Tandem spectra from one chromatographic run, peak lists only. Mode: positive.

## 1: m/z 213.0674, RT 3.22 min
m/z 91.0420|10.0 / 94.0285|11.3 / 95.0388|9.1 / 103.0473|5.4 / 105.0400|8.6 / 109.0433|5.9 / 130.0636|10.3 / 131.0639|11.5 / 132.0290|7.8 / 140.0505|4.7 / 143.0614|9.3 / 144.0355|8.3 / 154.0692|8.6 / 156.0616|13.0 / 158.0554|20.3 / 159.0621|14.7 / 169.0668|14.0 / 170.0506|5.4 / 172.0765|11.5 / 174.9650|6.6 / 184.0710|23.8 / 185.0670|100.0 / 186.0561|27.2 / 193.8019|7.4 / 200.1085|5.6 / 211.0781|7.1

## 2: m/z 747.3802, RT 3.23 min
m/z 67.0397|7.4 / 121.0319|7.4 / 136.0659|6.3 / 187.0991|7.9 / 224.1056|6.3 / 229.1529|5.8 / 233.1294|100.0 / 234.1261|6.6 / 244.1040|7.4 / 261.1227|42.2 / 262.1236|6.3 / 266.1340|5.5 / 279.1320|7.9 / 300.1140|9.5 / 332.1306|6.6 / 341.1904|6.1 / 372.1946|5.3 / 376.1880|37.5 / 377.1818|6.3 / 394.2430|9.2 / 469.2531|21.1 / 470.2339|6.6 / 489.2656|11.9 / 490.2632|5.0 / 534.2382|8.2 / 552.8423|8.4 / 589.2562|5.3

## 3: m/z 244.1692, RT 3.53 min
m/z 155.0760|4.8 / 158.0553|6.7 / 159.0623|34.4 / 163.1482|5.6 / 168.0818|6.3 / 170.0564|6.3 / 172.0734|23.3 / 173.0823|7.3 / 174.0389|4.8 / 175.0580|7.7 / 180.1805|4.0 / 184.0729|11.5 / 186.0980|4.4 / 188.0771|8.3 / 196.0717|6.0 / 200.0907|5.4 / 202.0793|3.8 / 212.0981|12.1 / 242.1552|19.8 / 244.1696|100.0

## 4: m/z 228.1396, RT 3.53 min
m/z 129.0648|4.1 / 130.0589|11.0 / 145.0432|5.6 / 158.0911|6.8 / 159.0599|21.3 / 160.0720|7.6 / 168.0781|40.1 / 170.0425|6.8 / 172.0729|12.4 / 180.0607|6.0 / 184.0711|100.0 / 185.0804|41.9 / 185.9972|3.3 / 186.0858|29.3 / 187.0871|5.8 / 198.0940|4.8 / 211.1217|4.5 / 228.1409|28.7

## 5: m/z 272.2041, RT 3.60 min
m/z 101.0732|6.6 / 109.0966|6.6 / 131.0786|7.9 / 143.0768|11.5 / 158.0589|6.9 / 159.0636|55.3 / 160.0653|10.5 / 168.0639|9.5 / 170.0590|10.9 / 172.0696|39.1 / 173.0815|7.6 / 175.0579|8.2 / 177.0624|7.9 / 178.0987|7.2 / 183.0841|10.5 / 184.0761|78.6 / 185.0811|12.5 / 186.0846|17.4 / 188.0683|12.2 / 190.1194|7.2 / 198.0760|8.2 / 229.1628|7.6 / 252.1363|9.2 / 270.1839|100.0

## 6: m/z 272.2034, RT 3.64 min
m/z 130.0734|5.6 / 148.1148|4.6 / 158.0350|7.4 / 159.0634|51.8 / 160.0655|7.9 / 161.0665|4.9 / 168.0814|9.5 / 169.0714|4.3 / 172.0712|20.8 / 172.8217|3.1 / 173.0815|4.9 / 184.0729|28.7 / 185.0778|18.8 / 186.0823|12.1 / 188.0663|8.5 / 200.0637|3.6 / 228.1220|4.3 / 230.1772|4.4 / 240.0975|6.1 / 244.1741|4.1 / 256.1184|4.1 / 270.1842|44.6 / 272.1999|100.0

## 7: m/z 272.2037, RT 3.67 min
m/z 119.0414|2.5 / 122.0438|3.2 / 158.0587|2.6 / 159.0624|57.7 / 160.0630|7.4 / 168.0736|5.9 / 169.0794|2.3 / 172.0722|26.7 / 173.0749|11.2 / 179.0952|2.8 / 183.0724|2.8 / 184.0715|17.7 / 185.0814|14.1 / 186.0849|9.5 / 187.0865|2.0 / 198.0847|8.8 / 199.0908|4.0 / 216.0493|2.8 / 227.0926|3.3 / 229.1432|3.2 / 232.1345|2.3 / 270.1819|36.2 / 272.2000|100.0

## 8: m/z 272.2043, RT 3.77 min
m/z 130.0588|3.9 / 145.0431|2.0 / 158.0545|4.9 / 158.8826|1.0 / 159.0638|47.7 / 160.0674|12.1 / 161.0461|1.4 / 166.0691|2.0 / 167.0632|1.9 / 168.0727|4.6 / 169.0795|1.6 / 172.0702|21.8 / 173.0779|3.3 / 175.0519|4.7 / 176.0376|1.4 / 184.0719|37.7 / 185.0791|19.7 / 186.0888|8.1 / 188.1032|1.4 / 199.0910|1.5 / 200.0996|1.6 / 212.1045|3.0 / 229.1531|1.4 / 231.0967|1.8 / 242.1463|3.9 / 270.1855|46.0 / 272.2025|100.0

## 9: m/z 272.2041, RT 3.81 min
m/z 118.0491|2.2 / 130.0589|3.0 / 135.1013|1.8 / 149.1173|2.8 / 157.0909|2.2 / 159.0641|46.7 / 160.0654|9.7 / 165.1246|1.6 / 168.0757|4.5 / 171.0665|2.2 / 172.0710|26.0 / 173.0831|3.0 / 174.0857|4.6 / 175.0580|3.5 / 177.0371|1.6 / 183.9251|1.6 / 184.0725|41.5 / 184.1899|2.2 / 185.0810|13.3 / 186.0830|8.7 / 198.0917|4.2 / 200.0998|2.2 / 205.0350|2.5 / 214.1240|3.4 / 229.1727|1.8 / 242.1465|2.6 / 270.1844|43.0 / 272.2010|100.0

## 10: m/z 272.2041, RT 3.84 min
m/z 120.0382|1.9 / 132.8948|1.6 / 145.0432|2.9 / 158.0750|1.8 / 159.0636|46.6 / 160.0643|4.7 / 168.0773|5.4 / 169.1791|1.5 / 171.8844|1.7 / 172.0741|21.0 / 173.0771|4.6 / 175.0611|3.3 / 176.0630|1.9 / 183.0669|1.9 / 184.0722|18.8 / 185.0792|19.5 / 186.0838|12.2 / 195.1355|2.2 / 197.0725|1.7 / 198.0876|6.0 / 199.1018|2.9 / 200.0944|3.1 / 214.1284|2.8 / 215.2259|2.4 / 243.1989|2.0 / 270.0341|1.7 / 270.1850|36.9 / 272.2014|100.0

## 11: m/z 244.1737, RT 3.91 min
m/z 130.0587|3.0 / 158.0549|1.9 / 159.0632|60.0 / 160.0646|4.4 / 168.0767|2.4 / 172.0726|19.0 / 173.0768|4.8 / 184.0723|24.9 / 185.0786|10.9 / 186.0844|4.4 / 198.0903|2.1 / 242.1520|16.4 / 244.1702|100.0

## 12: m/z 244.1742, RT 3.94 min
m/z 130.0591|3.7 / 158.0537|3.1 / 159.0641|100.0 / 160.0670|13.1 / 172.0719|28.1 / 173.0776|6.8

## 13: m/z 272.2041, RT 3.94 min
m/z 129.0572|2.3 / 130.0547|3.9 / 131.0637|2.2 / 146.0502|2.9 / 147.0534|1.6 / 159.0616|48.6 / 160.0677|9.9 / 161.0700|2.1 / 162.0504|1.6 / 167.0957|1.9 / 168.0736|2.1 / 169.0747|1.7 / 172.0717|22.7 / 173.0767|4.5 / 174.0796|3.5 / 175.0575|1.6 / 177.0366|2.0 / 184.0715|38.1 / 185.0796|14.8 / 186.0825|13.3 / 187.0875|2.7 / 198.0912|3.5 / 199.0906|1.7 / 200.0992|1.7 / 212.0972|1.5 / 242.1557|1.3 / 270.1860|37.5 / 272.2003|100.0

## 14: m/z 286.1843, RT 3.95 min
m/z 116.0453|18.9 / 128.1031|18.2 / 144.0312|16.8 / 146.0528|22.4 / 147.0612|23.1 / 158.0506|46.2 / 159.0631|100.0 / 161.0781|18.9 / 172.0679|35.7 / 173.0811|14.0 / 175.0598|18.9 / 176.0666|15.4 / 183.0698|16.1 / 184.0717|44.8 / 185.0815|27.3 / 186.0585|59.5 / 188.0679|14.0 / 198.0845|47.6 / 199.0897|14.0 / 202.0878|23.1 / 212.1040|17.5 / 226.2191|21.0 / 240.1463|14.7 / 243.1685|28.7 / 257.1707|13.3 / 270.1801|37.1 / 284.1945|13.3

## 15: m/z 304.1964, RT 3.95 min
m/z 108.0668|8.5 / 158.0527|14.0 / 160.0634|6.4 / 162.0504|6.4 / 172.0679|14.0 / 174.0509|7.0 / 176.0710|25.3 / 183.0578|7.9 / 184.0672|7.6 / 185.0961|4.9 / 198.0845|11.3 / 199.0996|6.7 / 200.0685|13.4 / 210.0898|7.3 / 240.1404|7.3 / 286.1806|100.0 / 287.1877|13.1

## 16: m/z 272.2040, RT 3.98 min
m/z 120.0412|1.5 / 130.0617|2.3 / 144.0465|1.4 / 145.0428|2.4 / 146.0535|3.1 / 158.0571|1.8 / 159.0632|41.2 / 160.0651|6.3 / 161.0652|2.4 / 167.0628|1.4 / 168.0761|7.4 / 169.0791|2.2 / 170.0503|1.4 / 172.0739|21.9 / 173.0738|5.3 / 174.0819|2.6 / 175.0620|2.7 / 176.0519|1.3 / 183.0605|1.6 / 184.0732|22.4 / 185.0776|14.4 / 186.0833|6.1 / 198.0937|2.6 / 200.1017|1.4 / 210.1220|1.5 / 240.0968|1.3 / 270.1853|45.9 / 272.2004|100.0

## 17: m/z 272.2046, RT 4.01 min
m/z 129.0570|3.0 / 133.0119|3.0 / 146.0521|2.3 / 147.0686|2.4 / 159.0627|95.2 / 160.0644|16.5 / 162.0420|3.2 / 165.0582|2.4 / 167.0708|2.1 / 168.0797|5.2 / 170.0584|4.3 / 172.0720|46.1 / 173.0803|10.4 / 174.0830|4.4 / 175.0543|3.4 / 184.0716|60.6 / 185.0769|29.6 / 186.0861|11.6 / 187.0754|2.3 / 198.0870|7.6 / 200.1040|2.4 / 202.0833|2.7 / 211.0930|2.3 / 215.1256|3.6 / 225.0984|2.6 / 229.0751|2.4 / 256.1695|3.4 / 270.1837|100.0

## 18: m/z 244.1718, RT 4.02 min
m/z 119.0688|30.2 / 146.0536|25.0 / 159.0636|100.0 / 171.0490|34.4 / 172.0849|14.6 / 174.0802|38.6 / 176.0623|30.2 / 184.0679|27.1 / 186.0633|19.8 / 188.0676|28.1 / 194.1920|21.9 / 200.0718|30.2 / 242.1553|51.1

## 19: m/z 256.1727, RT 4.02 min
m/z 145.0502|8.3 / 146.0500|9.6 / 147.0609|24.5 / 158.0583|12.2 / 159.0640|100.0 / 162.0527|38.9 / 172.0693|50.2 / 174.0509|10.5 / 175.0590|30.1 / 176.0623|14.4 / 180.0685|9.6 / 184.0703|49.8 / 185.0728|14.0 / 186.0660|38.4 / 187.8840|11.8 / 188.0959|16.2 / 192.0572|12.7 / 197.0538|9.2 / 198.0842|9.6 / 201.0739|12.2 / 256.1688|32.3

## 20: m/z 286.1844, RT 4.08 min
m/z 96.0296|6.1 / 147.0622|9.2 / 156.0696|5.1 / 158.0549|11.2 / 159.0614|25.9 / 160.0929|5.7 / 168.0780|4.7 / 170.0506|6.5 / 172.0705|21.4 / 174.0471|7.1 / 175.0611|41.8 / 184.0731|15.9 / 185.0731|12.0 / 186.0818|16.7 / 187.0468|4.9 / 188.0700|5.1 / 189.0660|9.8 / 198.0873|26.9 / 200.0634|8.2 / 200.1356|6.3 / 200.9480|6.5 / 212.0983|10.6 / 226.1236|6.1 / 230.1093|7.5 / 240.1395|7.3 / 245.1708|4.7 / 266.1514|7.5 / 286.1803|100.0

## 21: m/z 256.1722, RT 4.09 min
m/z 120.0171|7.7 / 130.0587|9.0 / 145.0430|8.7 / 154.0614|11.1 / 159.0648|100.0 / 160.0716|8.4 / 168.0957|10.5 / 169.0877|6.8 / 171.0662|7.7 / 172.0710|74.6 / 173.0814|8.1 / 174.0549|6.2 / 175.0596|35.9 / 181.0884|8.4 / 184.0726|36.8 / 185.0785|23.8 / 186.0496|56.1 / 188.0647|9.3 / 195.1086|6.8 / 197.0724|5.0 / 198.0874|13.3 / 199.0999|9.3 / 211.0844|15.8 / 239.0909|6.2

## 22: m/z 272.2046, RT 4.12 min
m/z 130.0574|2.6 / 146.0583|2.2 / 147.0639|1.6 / 158.0566|1.3 / 159.0636|53.8 / 160.0685|9.5 / 161.0721|2.7 / 162.0480|1.3 / 167.0633|2.4 / 168.0767|7.5 / 169.0764|1.9 / 172.0729|25.7 / 173.0744|10.0 / 174.0810|1.5 / 175.0596|2.2 / 176.0657|1.4 / 182.0905|1.2 / 184.0718|39.9 / 185.0777|15.5 / 186.0861|9.6 / 187.0917|1.5 / 188.0672|2.5 / 198.0868|5.6 / 199.0972|1.2 / 200.1048|2.2 / 270.1856|44.0 / 272.2018|100.0

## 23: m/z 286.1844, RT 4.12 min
m/z 120.0382|11.8 / 145.0432|11.1 / 146.0521|21.5 / 158.0532|25.8 / 159.0651|59.1 / 159.1371|14.3 / 160.0674|39.8 / 162.0487|16.8 / 172.0748|45.2 / 174.0608|16.1 / 175.0564|49.1 / 180.0779|17.9 / 184.0723|63.8 / 185.0756|22.2 / 186.0542|36.6 / 188.0881|17.2 / 198.0883|100.0 / 200.1042|17.9 / 201.0764|16.5 / 202.0948|14.7 / 212.1046|11.1 / 214.1239|15.1 / 223.1051|12.2 / 226.1183|11.8 / 230.1095|12.9 / 244.7920|14.0 / 270.1832|39.4 / 284.2025|20.8

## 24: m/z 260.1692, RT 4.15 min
m/z 146.0539|6.4 / 147.0621|10.2 / 159.0637|1.8 / 172.0706|1.1 / 174.0525|1.2 / 175.0598|43.4 / 176.0639|6.6 / 186.0523|1.5 / 188.0681|12.5 / 189.0716|2.1 / 258.1816|3.9 / 260.1660|100.0

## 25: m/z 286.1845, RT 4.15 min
m/z 98.9756|5.7 / 115.0485|6.8 / 120.0338|7.0 / 130.0589|8.8 / 132.0291|6.3 / 144.0430|9.6 / 147.0641|9.2 / 158.0510|32.9 / 159.0653|36.0 / 160.0689|10.0 / 162.0486|8.0 / 170.0924|5.9 / 172.0722|28.6 / 173.0791|7.2 / 174.0593|12.1 / 175.0621|35.2 / 176.0623|21.7 / 183.0669|10.8 / 184.0728|36.4 / 186.0659|7.8 / 187.0520|7.2 / 188.0648|10.0 / 196.0717|8.6 / 198.0862|48.3 / 201.0657|6.1 / 268.1655|14.9 / 284.2035|6.8 / 286.1827|100.0

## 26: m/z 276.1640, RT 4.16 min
m/z 110.9623|4.5 / 113.0131|5.9 / 121.0320|3.9 / 130.0589|10.8 / 132.0731|6.1 / 132.1610|5.3 / 133.0934|5.3 / 134.0585|3.9 / 145.0432|3.9 / 146.0553|7.1 / 147.0538|6.1 / 148.0633|6.1 / 158.0552|5.3 / 159.0645|19.8 / 160.0629|13.8 / 172.0684|4.5 / 173.0732|4.7 / 175.0594|42.8 / 176.0630|10.8 / 186.0900|6.3 / 188.0745|6.5 / 192.0580|5.5 / 199.0911|4.5 / 215.1231|4.9 / 230.1675|4.7 / 253.0279|5.7 / 273.2083|38.9 / 274.1826|100.0

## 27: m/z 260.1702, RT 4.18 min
m/z 130.0587|1.5 / 146.0546|6.0 / 147.0625|11.5 / 148.0658|1.3 / 159.0629|1.3 / 175.0598|54.3 / 176.0630|8.6 / 188.0681|12.9 / 189.0721|2.6 / 258.1825|3.0 / 260.1666|100.0

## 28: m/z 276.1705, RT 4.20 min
m/z 104.0360|5.0 / 120.0448|4.6 / 130.0536|5.0 / 144.0464|3.9 / 146.0501|4.4 / 159.0609|30.4 / 160.0665|26.5 / 163.0499|6.3 / 174.0602|10.9 / 175.0573|51.6 / 176.0635|26.3 / 177.0543|6.3 / 178.0556|5.0 / 186.0915|4.1 / 188.0660|14.2 / 189.0831|3.7 / 191.0586|5.5 / 202.0809|11.0 / 214.1231|10.1 / 228.1211|5.0 / 231.1154|4.2 / 244.0238|5.3 / 247.1503|6.8 / 259.1060|4.4 / 273.2021|36.3 / 274.1815|100.0

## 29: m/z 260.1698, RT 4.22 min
m/z 146.0540|10.7 / 147.0614|25.3 / 159.0630|6.7 / 172.0703|2.5 / 175.0588|100.0 / 176.0621|18.6 / 186.0516|3.4 / 188.0669|24.9 / 189.0739|4.2 / 202.0811|2.4 / 258.1823|12.5

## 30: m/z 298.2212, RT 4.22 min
m/z 143.0533|8.1 / 157.0500|8.8 / 159.0619|36.0 / 160.0680|5.2 / 162.0500|5.5 / 169.0953|6.2 / 172.0700|40.7 / 173.0796|5.9 / 184.0678|7.1 / 185.0810|5.5 / 186.1579|5.9 / 197.0805|5.0 / 198.0840|10.2 / 200.1257|6.4 / 207.1293|4.5 / 210.0846|10.9 / 213.0980|7.3 / 225.1174|8.1 / 239.1491|4.5 / 266.9933|7.1 / 295.2959|7.6 / 296.2057|6.6 / 298.2170|100.0

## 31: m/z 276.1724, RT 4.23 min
m/z 102.0750|3.5 / 130.0509|4.0 / 142.0638|6.0 / 145.0424|5.2 / 146.0576|5.8 / 147.0565|7.0 / 158.0608|3.2 / 159.0605|20.3 / 160.0682|11.6 / 162.0569|8.2 / 170.0832|3.8 / 172.0675|7.0 / 173.0760|14.6 / 174.0622|4.0 / 175.0568|86.4 / 176.0424|5.0 / 186.0929|9.1 / 188.0676|15.3 / 189.0677|14.3 / 198.0840|6.7 / 202.0768|10.7 / 227.0726|6.7 / 242.1551|4.2 / 258.1421|6.0 / 272.1986|5.2 / 273.2024|26.1 / 274.1823|100.0 / 276.1744|13.0

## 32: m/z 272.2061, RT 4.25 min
m/z 146.0567|1.4 / 158.0552|3.0 / 159.0631|58.1 / 160.0671|8.9 / 162.0508|1.4 / 168.0762|4.2 / 172.0724|23.8 / 173.0772|6.0 / 175.0576|3.1 / 184.0722|35.0 / 185.0786|18.7 / 186.0856|8.7 / 187.0908|2.3 / 188.0697|1.3 / 198.0871|4.4 / 199.0940|1.3 / 200.1044|1.4 / 270.1861|41.6 / 272.2021|100.0

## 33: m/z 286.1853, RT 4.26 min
m/z 130.0630|4.8 / 146.0577|6.5 / 147.0620|6.2 / 156.0796|6.2 / 158.0524|9.0 / 159.0634|24.3 / 160.0707|8.5 / 162.0490|4.2 / 172.0721|18.9 / 174.0529|7.9 / 175.0591|22.9 / 176.0661|4.9 / 183.0716|7.8 / 184.0724|28.0 / 185.0827|7.1 / 186.0553|7.3 / 188.0684|5.6 / 197.0810|6.5 / 198.0889|26.6 / 199.0907|11.4 / 200.0684|12.7 / 201.0830|4.4 / 212.1048|4.4 / 226.1258|6.7 / 240.1414|6.5 / 268.1674|4.8 / 284.1997|15.7 / 286.1815|100.0

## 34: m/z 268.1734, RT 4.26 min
m/z 159.0628|46.0 / 160.0684|4.1 / 168.0765|11.4 / 172.0720|22.3 / 173.0786|3.3 / 183.0685|4.0 / 184.0717|100.0 / 185.0789|45.4 / 186.0870|17.2 / 196.0736|2.0 / 198.0886|7.0 / 199.0941|4.4 / 200.1000|2.2 / 268.1722|2.3

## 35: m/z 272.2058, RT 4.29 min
m/z 120.0375|0.8 / 130.0592|0.9 / 158.0562|1.5 / 159.0636|37.5 / 160.0681|6.0 / 168.0764|4.1 / 169.0781|1.1 / 172.0723|16.5 / 173.0782|5.3 / 175.0596|3.1 / 184.0731|21.8 / 185.0787|13.7 / 186.0877|5.1 / 187.0904|1.4 / 198.0910|1.9 / 199.0932|1.1 / 214.1176|1.1 / 270.1861|36.5 / 272.2029|100.0

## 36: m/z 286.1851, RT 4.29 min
m/z 146.0545|14.6 / 154.0533|10.7 / 156.0756|8.3 / 158.0575|30.0 / 159.0644|100.0 / 160.0728|19.5 / 162.0506|57.0 / 170.0587|8.0 / 172.0718|19.9 / 174.0603|10.3 / 175.0582|51.5 / 176.0657|23.1 / 183.0671|46.5 / 184.0721|69.9 / 185.0790|32.4 / 186.0765|23.0 / 188.0645|20.6 / 196.0712|7.3 / 197.0838|7.9 / 198.0895|79.2 / 199.0954|22.0 / 201.0772|12.3 / 212.1082|11.5 / 216.1054|7.9 / 226.1169|13.9 / 240.1470|8.8 / 268.1696|12.0 / 284.2010|37.8

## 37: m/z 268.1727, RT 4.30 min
m/z 158.0517|3.0 / 159.0626|50.3 / 168.0754|14.6 / 170.0611|2.1 / 172.0714|24.3 / 173.0779|4.3 / 183.0574|4.0 / 184.0726|100.0 / 185.0797|60.3 / 186.0866|16.4 / 198.0881|11.6 / 199.0938|2.2 / 200.1089|2.4

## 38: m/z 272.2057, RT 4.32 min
m/z 130.0577|1.8 / 158.0549|1.3 / 159.0641|41.8 / 160.0672|4.7 / 168.0749|3.2 / 172.0723|16.7 / 173.0766|3.9 / 184.0727|24.2 / 185.0795|17.3 / 186.0863|4.8 / 198.0899|2.1 / 270.1868|34.3 / 272.2029|100.0

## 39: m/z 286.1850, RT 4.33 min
m/z 116.0418|8.5 / 130.0576|9.8 / 144.0373|6.8 / 146.0531|7.9 / 147.0596|11.2 / 158.0554|12.9 / 159.0637|77.6 / 160.0700|13.4 / 162.0491|40.3 / 172.0711|22.2 / 174.0488|5.5 / 175.0577|40.7 / 176.0611|11.5 / 183.0648|13.1 / 184.0712|49.0 / 185.0788|15.3 / 186.0750|9.4 / 187.0569|5.7 / 188.0707|12.6 / 196.0694|5.9 / 198.0897|42.3 / 199.0955|14.9 / 202.0819|10.1 / 212.1034|8.7 / 240.1380|10.4 / 268.1684|6.5 / 284.2022|22.6 / 286.1828|100.0

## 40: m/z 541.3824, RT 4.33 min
m/z 185.0902|3.2 / 192.0311|3.3 / 239.0906|2.4 / 270.1858|100.0 / 271.1900|16.4 / 272.2016|62.0 / 273.2029|14.6 / 274.1656|2.4 / 280.1932|2.3 / 284.1950|2.5 / 286.1847|5.2 / 298.2175|2.6 / 325.1741|2.3 / 433.2039|2.5 / 531.8243|2.9

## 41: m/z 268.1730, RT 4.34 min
m/z 158.0549|3.1 / 159.0630|58.1 / 160.0665|4.9 / 167.0711|2.1 / 168.0773|15.1 / 172.0731|27.2 / 173.0799|6.0 / 184.0731|100.0 / 185.0807|57.5 / 186.0883|15.0 / 198.0907|14.4 / 199.0956|4.5 / 212.1026|2.0

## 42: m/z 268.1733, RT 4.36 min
m/z 158.0537|3.2 / 159.0640|33.4 / 160.0700|4.7 / 168.0756|15.1 / 172.0724|17.3 / 173.0779|2.6 / 183.0666|3.5 / 184.0733|100.0 / 185.0800|57.4 / 186.0859|13.1 / 196.0737|2.1 / 198.0891|10.2 / 199.0974|2.7

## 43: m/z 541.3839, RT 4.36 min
m/z 222.0492|2.0 / 270.1868|100.0 / 271.1903|24.2 / 272.2026|68.0 / 273.2015|11.3 / 274.1624|2.2 / 286.1823|2.1

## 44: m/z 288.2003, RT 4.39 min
m/z 130.0601|2.4 / 146.0555|4.1 / 156.0749|1.9 / 158.0570|6.2 / 159.0640|36.1 / 160.0647|5.4 / 162.0497|13.5 / 163.0518|2.1 / 172.0721|10.6 / 173.0765|2.5 / 174.0502|3.2 / 175.0603|15.1 / 176.0643|3.9 / 183.0633|4.0 / 184.0717|12.0 / 185.0788|3.6 / 186.0825|16.1 / 188.0685|4.6 / 198.0890|12.5 / 200.0989|2.7 / 201.0776|1.9 / 202.0903|3.0 / 212.1031|4.0 / 214.1123|1.9 / 226.1194|2.4 / 240.1390|3.1 / 286.1810|40.0 / 288.1970|100.0

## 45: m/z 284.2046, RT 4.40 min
m/z 132.0416|7.1 / 145.0507|7.4 / 146.0519|10.3 / 156.0724|6.8 / 158.0570|31.1 / 159.0614|84.5 / 160.0717|13.6 / 162.0518|14.6 / 172.0704|49.7 / 173.0758|9.7 / 174.0506|18.7 / 175.0618|20.9 / 176.0641|11.4 / 183.0612|27.3 / 184.0713|56.3 / 185.0790|16.3 / 186.0520|33.4 / 188.0656|20.4 / 198.0872|100.0 / 199.0923|19.6 / 200.0982|8.7 / 202.0850|7.8 / 212.1085|22.1 / 213.1081|6.9 / 226.1282|11.5 / 240.1326|17.0 / 254.1492|7.1 / 284.2029|46.5

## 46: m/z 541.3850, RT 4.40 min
m/z 174.0807|2.3 / 270.1859|100.0 / 271.1872|20.0 / 272.2014|93.4 / 273.2034|20.8 / 288.2040|2.3 / 295.1656|3.0 / 377.9868|2.3

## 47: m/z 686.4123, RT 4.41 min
m/z 162.1642|2.0 / 172.0681|2.8 / 195.0107|2.3 / 270.1855|100.0 / 271.1890|28.9 / 272.2004|88.1 / 273.2032|24.9 / 274.1833|4.0 / 421.9881|3.8 / 437.1855|2.0 / 475.1812|2.0 / 525.7714|2.0

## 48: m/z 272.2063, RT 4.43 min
m/z 145.0461|1.2 / 158.0556|1.6 / 159.0643|50.4 / 160.0679|8.0 / 168.0758|3.4 / 172.0730|19.8 / 173.0774|5.2 / 175.0599|2.9 / 184.0736|23.4 / 185.0790|13.0 / 186.0862|6.1 / 187.0910|1.0 / 198.0892|2.7 / 199.0963|1.3 / 270.1869|37.4 / 272.2024|100.0

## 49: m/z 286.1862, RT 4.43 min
m/z 130.0576|5.5 / 146.0549|10.2 / 156.0757|9.5 / 158.0549|18.0 / 159.0634|100.0 / 160.0680|11.1 / 162.0500|29.6 / 168.0781|5.1 / 171.0641|4.4 / 172.0733|36.3 / 173.0763|9.9 / 174.0526|6.4 / 175.0579|26.4 / 176.0670|10.8 / 183.0647|28.1 / 184.0724|52.8 / 185.0778|21.1 / 186.0776|16.3 / 188.0684|14.2 / 197.0798|4.4 / 198.0889|81.4 / 199.0928|13.8 / 202.0838|6.2 / 212.1048|13.5 / 226.1227|11.2 / 240.1367|15.7 / 270.1918|4.9 / 284.1980|12.1

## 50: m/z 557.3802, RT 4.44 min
m/z 144.0391|6.1 / 160.0687|7.0 / 172.0718|5.3 / 184.0772|4.0 / 196.0804|4.9 / 200.0716|3.2 / 211.0753|4.3 / 245.1410|4.3 / 254.1544|5.1 / 270.1855|70.3 / 271.1925|17.4 / 272.2003|54.7 / 273.2018|12.4 / 281.8819|3.5 / 284.2026|5.9 / 285.2345|4.6 / 286.1827|100.0 / 287.1854|26.0 / 288.1950|33.2 / 289.1960|7.3 / 291.1496|3.7 / 298.2069|4.0 / 341.1709|6.1 / 498.5117|4.3

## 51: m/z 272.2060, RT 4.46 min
m/z 130.0584|1.6 / 156.0767|0.9 / 158.0547|1.4 / 159.0644|42.6 / 160.0685|7.1 / 168.0755|3.7 / 172.0735|20.6 / 173.0785|4.9 / 174.0829|1.0 / 175.0600|3.7 / 184.0732|22.9 / 185.0797|14.0 / 186.0860|6.4 / 198.0906|2.7 / 270.1870|30.1 / 272.2029|100.0

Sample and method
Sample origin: Pseudomonas aeruginosa
MS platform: microTOF LC
Study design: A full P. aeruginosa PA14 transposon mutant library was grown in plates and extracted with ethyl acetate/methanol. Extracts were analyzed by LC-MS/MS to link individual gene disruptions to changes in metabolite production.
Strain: PA14
Extract: ethyl acetate/methanol
Genotype: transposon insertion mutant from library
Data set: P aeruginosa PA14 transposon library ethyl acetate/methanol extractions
